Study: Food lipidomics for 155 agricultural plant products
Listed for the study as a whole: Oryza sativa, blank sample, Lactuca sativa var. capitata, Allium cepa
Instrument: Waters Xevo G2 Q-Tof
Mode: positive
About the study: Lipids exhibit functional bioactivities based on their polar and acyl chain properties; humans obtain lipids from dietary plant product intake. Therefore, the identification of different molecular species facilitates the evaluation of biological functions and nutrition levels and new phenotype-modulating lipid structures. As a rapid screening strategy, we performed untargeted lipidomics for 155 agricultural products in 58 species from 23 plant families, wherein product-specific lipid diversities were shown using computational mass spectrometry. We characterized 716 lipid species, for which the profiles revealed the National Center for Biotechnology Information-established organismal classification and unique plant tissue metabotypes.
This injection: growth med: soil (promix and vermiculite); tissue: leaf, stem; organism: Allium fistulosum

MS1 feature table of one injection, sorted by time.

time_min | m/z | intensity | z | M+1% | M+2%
8.12 | 1036.884 | 4.3e2 | - | - | -
8.12 | 873.566 | 3.8e2 | - | - | -
8.12 | 796.591 | 3.6e2 | - | - | -
8.12 | 177.170 | 3.2e2 | - | - | -
8.12 | 279.157 | 2.8e2 | - | - | -
8.13 | 849.759 | 6.5e2 | - | - | -
8.13 | 1063.922 | 3.8e2 | - | - | -
8.14 | 1008.852 | 8.2e2 | - | - | -
8.14 | 708.666 | 7.6e2 | - | - | -
8.14 | 684.664 | 7.5e2 | - | - | -
8.14 | 690.525 | 6.8e2 | - | - | -
8.14 | 932.790 | 5.3e2 | - | - | -
8.14 | 709.657 | 5.1e2 | - | - | -
8.14 | 1025.902 | 4.4e2 | - | - | -
8.14 | 946.807 | 4.3e2 | - | - | -
8.14 | 963.816 | 4.0e2 | - | - | -
8.16 | 918.830 | 8.9e2 | - | - | -
8.16 | 796.729 | 8.4e2 | 1 | 30 | -
8.16 | 1091.824 | 5.7e2 | - | - | -
8.16 | 1007.861 | 5.1e2 | - | - | -
8.16 | 960.858 | 4.1e2 | - | - | -
8.17 | 1002.867 | 1.5e3 | - | - | -
8.17 | 714.512 | 1.1e3 | - | - | -
8.17 | 960.833 | 6.7e2 | - | - | -
8.17 | 910.806 | 6.1e2 | - | - | -
8.17 | 894.541 | 4.7e2 | - | - | -
8.17 | 990.853 | 3.1e2 | - | - | -
8.17 | 1469.046 | 2.9e2 | - | - | -
8.19 | 928.810 | 8.5e2 | - | - | -
8.19 | 958.819 | 6.7e2 | - | - | -
8.19 | 855.743 | 6.6e2 | - | - | -
8.19 | 784.537 | 4.0e2 | - | - | -
8.19 | 874.653 | 3.6e2 | - | - | -
8.21 | 988.866 | 1.4e3 | - | - | -
8.21 | 599.502 | 4.9e2 | - | - | -
8.21 | 760.587 | 4.4e2 | - | - | -
8.21 | 963.655 | 4.2e2 | - | - | -
8.21 | 959.859 | 4.0e2 | - | - | -
8.21 | 689.498 | 3.9e2 | - | - | -
8.22 | 690.505 | 9.3e2 | - | - | -
8.22 | 190.955 | 5.6e2 | - | - | -
8.22 | 893.560 | 4.9e2 | - | - | -
8.22 | 956.824 | 4.1e2 | 1 | 78 | -
8.22 | 1012.873 | 3.6e2 | - | - | -
8.22 | 872.526 | 3.0e2 | - | - | -
8.24 | 834.748 | 1.4e3 | - | - | -
8.24 | 968.823 | 9.3e2 | 1 | 69 | -
8.24 | 1028.891 | 8.3e2 | - | - | -
8.25 | 835.761 | 7.6e2 | 1 | 33 | -
8.25 | 1016.867 | 7.5e2 | - | - | -
8.27 | 693.703 | 1.4e3 | - | - | -
8.27 | 919.713 | 1.1e3 | - | - | -
8.27 | 188.957 | 1.1e3 | - | - | -
8.27 | 1014.870 | 1.0e3 | - | - | -
8.27 | 968.841 | 9.8e2 | 1 | 65 | -
8.27 | 902.782 | 7.9e2 | - | - | -
8.27 | 910.798 | 3.2e2 | - | - | -
8.29 | 954.808 | 8.0e2 | 1 | 49 | -
8.29 | 1029.893 | 6.8e2 | - | - | -
8.29 | 945.874 | 4.1e2 | - | - | -
8.29 | 190.964 | 4.0e2 | - | - | -
8.30 | 943.856 | 1.1e3 | 1 | 58 | -
8.30 | 629.566 | 6.4e2 | - | - | -
8.30 | 944.834 | 5.8e2 | - | - | -
8.30 | 987.847 | 4.9e2 | - | - | -
8.31 | 796.739 | 1.7e3 | - | - | -
8.31 | 722.679 | 1.5e3 | 1 | 48 | -
8.31 | 736.756 | 1.5e3 | - | - | -
8.31 | 672.629 | 8.7e2 | - | - | -
8.31 | 673.641 | 4.2e2 | - | - | -
8.31 | 921.693 | 2.9e2 | - | - | -
8.32 | 966.819 | 1.4e3 | - | - | -
8.32 | 920.720 | 8.6e2 | - | - | -
8.32 | 992.844 | 7.7e2 | - | - | -
8.32 | 663.665 | 7.0e2 | - | - | -
8.32 | 972.830 | 6.8e2 | - | - | -
8.32 | 875.801 | 6.3e2 | - | - | -
8.32 | 782.573 | 5.3e2 | - | - | -
8.32 | 118.087 | 3.9e2 | - | - | -
8.32 | 698.638 | 3.9e2 | - | - | -
8.32 | 944.890 | 3.1e2 | - | - | -
8.33 | 612.532 | 6.0e2 | - | - | -
8.33 | 929.753 | 4.0e2 | - | - | -
8.34 | 871.585 | 1.3e3 | - | - | -
8.34 | 1014.860 | 1.2e3 | 1 | 36 | -
8.34 | 872.569 | 1.1e3 | - | - | -
8.34 | 893.527 | 4.3e2 | - | - | -
8.34 | 929.844 | 4.1e2 | - | - | -
8.34 | 876.817 | 3.8e2 | - | - | -
8.34 | 723.671 | 3.6e2 | - | - | -
8.34 | 888.756 | 3.6e2 | - | - | -
8.34 | 992.934 | 3.2e2 | - | - | -
8.34 | 867.794 | 3.1e2 | - | - | -
8.34 | 689.491 | 2.8e2 | - | - | -
8.35 | 680.693 | 5.0e2 | - | - | -
8.35 | 898.653 | 3.1e2 | - | - | -
8.36 | 912.799 | 1.1e3 | - | - | -
8.36 | 1008.860 | 3.2e2 | - | - | -
8.37 | 965.825 | 9.6e2 | - | - | -
8.37 | 695.709 | 6.3e2 | - | - | -
8.37 | 782.558 | 5.3e2 | - | - | -
8.37 | 716.537 | 3.5e2 | - | - | -
8.39 | 977.831 | 1.2e3 | - | - | -
8.39 | 1083.727 | 8.5e2 | - | - | -
8.39 | 714.501 | 7.8e2 | - | - | -
8.39 | 1000.806 | 3.9e2 | - | - | -
8.40 | 823.758 | 1.1e3 | 1 | 32 | -
8.40 | 888.818 | 7.0e2 | - | - | -
8.40 | 1204.358 | 5.6e2 | - | - | -
8.40 | 129.104 | 4.5e2 | - | - | -
8.40 | 747.613 | 3.7e2 | - | - | -
8.40 | 169.135 | 3.0e2 | - | - | -
8.41 | 997.859 | 1.5e3 | 1 | 31 | -
8.41 | 874.803 | 1.5e3 | - | - | -
8.41 | 677.676 | 1.3e3 | - | - | -
8.41 | 1085.737 | 8.9e2 | - | - | -
8.41 | 1204.326 | 6.8e2 | - | - | -
8.41 | 1086.721 | 6.7e2 | - | - | -
8.41 | 1203.320 | 4.9e2 | - | - | -
8.41 | 780.549 | 4.8e2 | - | - | -
8.41 | 1202.344 | 3.8e2 | - | - | -
8.41 | 1022.856 | 3.6e2 | - | - | -
8.41 | 129.101 | 3.4e2 | - | - | -
8.41 | 1000.818 | 3.2e2 | - | - | -
8.42 | 976.817 | 1.1e3 | - | - | -
8.42 | 758.586 | 6.0e2 | - | - | -
8.42 | 1205.345 | 5.1e2 | - | - | -
8.42 | 750.755 | 4.5e2 | - | - | -
8.43 | 691.693 | 1.1e3 | 1 | 72 | -
8.43 | 537.452 | 7.7e2 | 1 | 21 | -
8.43 | 617.602 | 5.4e2 | - | - | -
8.43 | 973.864 | 4.9e2 | - | - | -
8.43 | 111.091 | 3.9e2 | - | - | -
8.43 | 279.151 | 3.9e2 | - | - | -
8.44 | 810.756 | 1.5e3 | - | - | -
8.44 | 976.840 | 7.0e2 | - | - | -
8.45 | 853.714 | 1.0e3 | - | - | -
8.45 | 749.757 | 6.9e2 | - | - | -
8.45 | 950.830 | 4.6e2 | - | - | -
8.45 | 964.861 | 4.4e2 | - | - | -
8.45 | 715.516 | 3.3e2 | - | - | -
8.45 | 774.691 | 3.0e2 | - | - | -
8.46 | 811.746 | 6.1e2 | - | - | -
8.46 | 862.789 | 4.6e2 | - | - | -
8.46 | 907.520 | 3.3e2 | - | - | -
8.47 | 688.483 | 7.2e2 | - | - | -
8.47 | 171.150 | 4.5e2 | - | - | -
8.47 | 782.576 | 4.2e2 | - | - | -
8.47 | 918.828 | 4.1e2 | - | - | -
8.47 | 919.813 | 3.5e2 | - | - | -
8.48 | 873.795 | 9.9e2 | - | - | -
8.48 | 774.716 | 9.7e2 | 1 | 79 | -
8.48 | 951.819 | 5.0e2 | 1 | 37 | -
8.48 | 762.713 | 4.3e2 | 1 | 45 | -
8.49 | 708.712 | 1.5e3 | 1 | 71 | -
8.49 | 545.512 | 8.0e2 | - | - | -
8.49 | 893.543 | 5.7e2 | - | - | -
8.49 | 913.822 | 5.6e2 | - | - | -
8.49 | 929.749 | 4.8e2 | - | - | -
8.51 | 811.768 | 7.2e2 | - | - | -
8.51 | 895.718 | 4.9e2 | - | - | -
8.51 | 896.838 | 4.8e2 | - | - | -
8.51 | 130.053 | 4.7e2 | - | - | -
8.51 | 965.804 | 3.8e2 | - | - | -
8.51 | 690.521 | 3.8e2 | - | - | -
8.51 | 896.681 | 3.4e2 | - | - | -
8.52 | 537.439 | 9.8e2 | - | - | -
8.52 | 877.819 | 5.3e2 | - | - | -
8.52 | 945.804 | 3.9e2 | - | - | -
8.54 | 879.731 | 1.2e3 | - | - | -
8.54 | 834.711 | 1.0e3 | - | - | -
8.55 | 727.668 | 6.8e2 | - | - | -
8.55 | 714.505 | 6.5e2 | - | - | -
8.55 | 715.501 | 5.4e2 | - | - | -
8.55 | 728.694 | 3.6e2 | - | - | -
8.55 | 713.659 | 3.0e2 | - | - | -
8.55 | 873.591 | 3.0e2 | - | - | -
8.56 | 863.774 | 8.5e2 | - | - | -
8.56 | 895.534 | 3.9e2 | - | - | -
8.58 | 835.710 | 6.0e2 | - | - | -
8.58 | 369.353 | 6.0e2 | - | - | -
8.58 | 692.690 | 5.9e2 | - | - | -
8.58 | 943.860 | 5.4e2 | - | - | -
8.58 | 758.556 | 4.7e2 | - | - | -
8.59 | 537.432 | 9.8e2 | - | - | -
8.59 | 837.762 | 6.9e2 | - | - | -
8.59 | 1085.736 | 4.6e2 | - | - | -
8.59 | 1086.725 | 4.4e2 | - | - | -
8.59 | 279.162 | 3.3e2 | - | - | -
8.59 | 673.484 | 3.0e2 | - | - | -
8.61 | 903.823 | 1.5e3 | - | - | -
8.62 | 960.846 | 1.2e3 | - | - | -
8.62 | 988.847 | 5.3e2 | - | - | -
8.62 | 665.608 | 4.7e2 | - | - | -
8.64 | 658.636 | 7.5e2 | - | - | -
8.64 | 864.765 | 5.2e2 | - | - | -
8.64 | 970.837 | 4.1e2 | - | - | -
8.64 | 1030.902 | 3.7e2 | 1 | 79 | -
8.64 | 241.203 | 3.7e2 | - | - | -
8.65 | 836.751 | 1.0e3 | - | - | -
8.65 | 708.739 | 8.7e2 | - | - | -
8.65 | 929.822 | 6.4e2 | 1 | 63 | -
8.65 | 971.850 | 4.8e2 | - | - | -
8.65 | 970.861 | 4.3e2 | - | - | -
8.65 | 711.676 | 3.9e2 | - | - | -
8.65 | 914.795 | 3.5e2 | - | - | -
8.65 | 1017.886 | 2.8e2 | - | - | -
8.65 | 397.385 | 5.1e2 | - | - | -
8.65 | 710.659 | 4.8e2 | - | - | -
8.65 | 691.688 | 4.5e2 | - | - | -
8.65 | 750.712 | 3.0e2 | 1 | 46 | -
8.66 | 871.561 | 1.4e3 | - | - | -
8.66 | 617.602 | 8.4e2 | - | - | -
8.66 | 397.378 | 6.1e2 | - | - | -
8.66 | 756.562 | 4.2e2 | - | - | -
8.67 | 888.790 | 1.6e3 | - | - | -
8.67 | 863.778 | 1.2e3 | - | - | -
8.67 | 873.571 | 4.7e2 | - | - | -
8.67 | 715.491 | 3.1e2 | - | - | -
8.67 | 969.836 | 3.0e2 | - | - | -
8.69 | 783.572 | 7.0e2 | - | - | -
8.69 | 299.267 | 3.6e2 | - | - | -
8.69 | 129.098 | 3.3e2 | - | - | -
8.70 | 1221.039 | 6.1e2 | - | - | -
8.70 | 338.338 | 6.0e2 | - | - | -
8.70 | 575.493 | 4.1e2 | - | - | -
8.70 | 781.563 | 2.9e2 | - | - | -
8.71 | 149.932 | 1.3e3 | - | - | -
8.71 | 715.527 | 6.7e2 | - | - | -
8.71 | 190.953 | 5.8e2 | - | - | -
8.71 | 895.542 | 3.6e2 | - | - | -
8.71 | 1039.702 | 3.6e2 | - | - | -
8.72 | 714.506 | 1.4e3 | - | - | -
8.72 | 690.509 | 1.3e3 | - | - | -
8.72 | 688.487 | 8.2e2 | - | - | -
8.72 | 167.033 | 5.4e2 | - | - | -
8.72 | 191.181 | 4.0e2 | - | - | -
8.72 | 723.748 | 3.6e2 | - | - | -
8.72 | 890.801 | 3.4e2 | - | - | -
8.72 | 583.627 | 3.3e2 | - | - | -
8.72 | 1020.860 | 3.3e2 | - | - | -
8.72 | 712.486 | 7.6e2 | 1 | 50 | -
8.72 | 190.962 | 6.0e2 | - | - | -
8.72 | 759.567 | 5.6e2 | - | - | -
8.72 | 747.622 | 5.5e2 | - | - | -
8.72 | 802.739 | 4.9e2 | - | - | -
8.72 | 582.621 | 4.2e2 | - | - | -
8.72 | 695.457 | 4.1e2 | - | - | -
8.72 | 907.515 | 3.6e2 | - | - | -
8.72 | 795.497 | 2.8e2 | - | - | -
8.72 | 147.932 | 1.2e3 | - | - | -
8.72 | 826.772 | 9.4e2 | - | - | -
8.72 | 893.535 | 7.4e2 | - | - | -
8.72 | 890.786 | 6.1e2 | - | - | -
8.72 | 712.498 | 4.2e2 | - | - | -
8.72 | 745.639 | 4.1e2 | - | - | -
8.72 | 939.785 | 4.0e2 | - | - | -
8.72 | 942.850 | 3.9e2 | - | - | -
8.72 | 760.580 | 3.7e2 | - | - | -
8.72 | 217.199 | 3.5e2 | - | - | -
8.72 | 757.559 | 3.3e2 | - | - | -
8.72 | 573.491 | 3.0e2 | - | - | -
8.73 | 691.520 | 7.1e2 | - | - | -
8.73 | 1023.875 | 5.0e2 | - | - | -
8.73 | 392.286 | 4.7e2 | - | - | -
8.73 | 746.676 | 4.1e2 | - | - | -
8.73 | 785.576 | 3.6e2 | - | - | -
8.73 | 781.544 | 3.2e2 | - | - | -
8.73 | 721.742 | 1.0e3 | 1 | 69 | -
8.73 | 940.848 | 5.2e2 | - | - | -
8.73 | 793.499 | 4.2e2 | - | - | -
8.73 | 971.856 | 4.0e2 | - | - | -
8.73 | 575.503 | 3.6e2 | - | - | -
8.73 | 1040.704 | 2.9e2 | - | - | -
8.74 | 888.803 | 1.4e3 | - | - | -
8.74 | 939.825 | 8.1e2 | - | - | -
8.74 | 865.791 | 7.9e2 | 1 | 67 | -
8.74 | 700.696 | 7.4e2 | 1 | 43 | -
8.74 | 1041.696 | 6.0e2 | - | - | -
8.74 | 873.575 | 6.0e2 | - | - | -
8.74 | 756.547 | 5.0e2 | - | - | -
8.74 | 1279.324 | 4.4e2 | - | - | -
8.74 | 802.745 | 3.8e2 | - | - | -
8.74 | 697.483 | 3.1e2 | - | - | -
8.74 | 992.854 | 7.0e2 | - | - | -
8.74 | 716.523 | 6.3e2 | - | - | -
8.74 | 1042.714 | 3.4e2 | - | - | -
8.74 | 908.530 | 3.2e2 | - | - | -
8.75 | 894.542 | 6.9e2 | - | - | -
8.75 | 718.650 | 4.6e2 | - | - | -
8.75 | 697.467 | 3.5e2 | - | - | -
8.75 | 1020.879 | 3.0e2 | - | - | -
8.75 | 199.170 | 2.8e2 | - | - | -
8.75 | 889.805 | 8.5e2 | - | - | -
8.75 | 689.490 | 5.6e2 | - | - | -
8.75 | 129.101 | 4.9e2 | - | - | -
8.75 | 279.162 | 3.6e2 | - | - | -
8.75 | 705.716 | 3.0e2 | - | - | -
8.76 | 617.606 | 5.4e2 | 1 | 51 | -
8.76 | 679.617 | 5.4e2 | - | - | -
8.76 | 1222.080 | 4.6e2 | - | - | -
8.76 | 997.857 | 3.7e2 | - | - | -
8.76 | 1223.053 | 3.3e2 | - | - | -
8.76 | 171.154 | 3.0e2 | - | - | -
8.77 | 876.780 | 6.0e2 | - | - | -
8.78 | 915.820 | 7.4e2 | - | - | -
8.78 | 852.802 | 5.5e2 | 1 | 37 | -
8.78 | 1276.350 | 4.6e2 | - | - | -
8.78 | 893.564 | 4.2e2 | - | - | -
8.78 | 1035.857 | 4.1e2 | 1 | 50 | -
8.78 | 970.892 | 3.8e2 | - | - | -
8.78 | 241.195 | 3.0e2 | - | - | -
8.79 | 931.766 | 9.2e2 | - | - | -
8.79 | 932.785 | 6.4e2 | - | - | -
8.79 | 383.365 | 5.4e2 | - | - | -
8.79 | 1026.894 | 4.7e2 | - | - | -
8.79 | 955.837 | 4.6e2 | - | - | -
8.79 | 1278.333 | 4.0e2 | - | - | -
8.79 | 722.726 | 3.3e2 | - | - | -
8.80 | 678.617 | 1.2e3 | - | - | -
8.80 | 914.822 | 7.7e2 | - | - | -
8.80 | 690.492 | 7.2e2 | - | - | -
8.80 | 891.811 | 5.0e2 | - | - | -
8.80 | 750.720 | 4.1e2 | - | - | -
8.80 | 1005.875 | 3.4e2 | - | - | -
8.80 | 947.741 | 3.2e2 | - | - | -
8.80 | 209.082 | 3.1e2 | - | - | -
8.81 | 1025.875 | 1.4e3 | 1 | 25 | -
8.81 | 1005.848 | 7.6e2 | 1 | 48 | -
8.81 | 940.830 | 5.1e2 | - | - | -
8.81 | 900.838 | 3.7e2 | - | - | -
8.81 | 111.094 | 3.1e2 | - | - | -
8.82 | 1042.892 | 3.5e2 | - | - | -
8.82 | 852.765 | 3.4e2 | - | - | -
8.83 | 691.700 | 4.7e2 | - | - | -
8.84 | 723.728 | 5.2e2 | - | - | -
8.84 | 708.732 | 4.7e2 | - | - | -
8.84 | 1008.815 | 3.6e2 | - | - | -
8.84 | 666.626 | 3.3e2 | - | - | -
8.84 | 892.539 | 3.0e2 | - | - | -
8.85 | 878.803 | 1.3e3 | - | - | -
8.85 | 170.125 | 8.8e2 | - | - | -
8.85 | 900.816 | 6.2e2 | 1 | 89 | -
8.85 | 893.547 | 5.2e2 | - | - | -
8.85 | 1065.921 | 5.1e2 | - | - | -
8.85 | 917.838 | 5.0e2 | - | - | -
8.85 | 705.716 | 5.0e2 | - | - | -
8.85 | 691.674 | 4.5e2 | - | - | -
8.85 | 839.796 | 4.1e2 | - | - | -
8.85 | 897.724 | 3.2e2 | - | - | -
8.85 | 719.726 | 6.0e2 | - | - | -
8.85 | 888.816 | 4.2e2 | - | - | -
8.85 | 695.464 | 3.3e2 | - | - | -
8.85 | 118.087 | 3.3e2 | - | - | -
8.85 | 793.508 | 3.3e2 | - | - | -
8.85 | 1064.910 | 2.8e2 | - | - | -
8.85 | 915.807 | 2.8e2 | - | - | -
8.86 | 708.718 | 7.2e2 | 1 | 47 | -
8.86 | 279.155 | 6.8e2 | - | - | -
8.86 | 699.688 | 5.6e2 | - | - | -
8.86 | 1218.402 | 3.2e2 | - | - | -
8.86 | 692.705 | 3.0e2 | - | - | -
8.86 | 792.769 | 8.9e2 | - | - | -
8.86 | 888.799 | 6.2e2 | 1 | 60 | -
8.86 | 750.637 | 4.0e2 | - | - | -
8.86 | 919.836 | 3.6e2 | - | - | -
8.86 | 749.620 | 3.3e2 | - | - | -
8.87 | 562.523 | 4.1e2 | - | - | -
8.87 | 881.622 | 5.3e2 | - | - | -
8.87 | 995.866 | 5.1e2 | - | - | -
8.87 | 778.779 | 4.4e2 | - | - | -
8.87 | 171.153 | 4.3e2 | - | - | -
8.88 | 537.426 | 7.4e2 | - | - | -
8.88 | 838.768 | 6.6e2 | 1 | 69 | -
8.88 | 687.603 | 4.7e2 | - | - | -
8.88 | 392.301 | 4.5e2 | - | - | -
8.88 | 537.445 | 1.0e3 | 1 | 23 | -
8.88 | 838.785 | 1.0e3 | - | - | -
8.88 | 188.960 | 9.9e2 | - | - | -
8.88 | 882.762 | 6.7e2 | - | - | -
8.88 | 880.816 | 4.5e2 | - | - | -
8.88 | 897.712 | 3.3e2 | - | - | -
8.89 | 782.567 | 7.3e2 | - | - | -
8.89 | 241.206 | 3.0e2 | - | - | -
8.90 | 705.637 | 9.0e2 | - | - | -
8.90 | 167.036 | 6.0e2 | - | - | -
8.90 | 779.787 | 3.3e2 | - | - | -
8.90 | 392.285 | 5.3e2 | - | - | -
8.90 | 427.374 | 5.1e2 | - | - | -
8.90 | 736.729 | 4.6e2 | - | - | -
8.90 | 907.521 | 4.0e2 | - | - | -
8.90 | 893.522 | 3.9e2 | - | - | -
8.90 | 900.803 | 3.3e2 | - | - | -
8.90 | 945.856 | 3.0e2 | - | - | -
8.91 | 736.760 | 9.8e2 | 1 | 76 | -
8.91 | 720.646 | 6.9e2 | - | - | -
8.91 | 881.749 | 5.8e2 | - | - | -
8.91 | 698.690 | 5.7e2 | - | - | -
8.91 | 279.157 | 3.3e2 | - | - | -
8.92 | 1221.059 | 4.8e2 | 1 | 107 | -
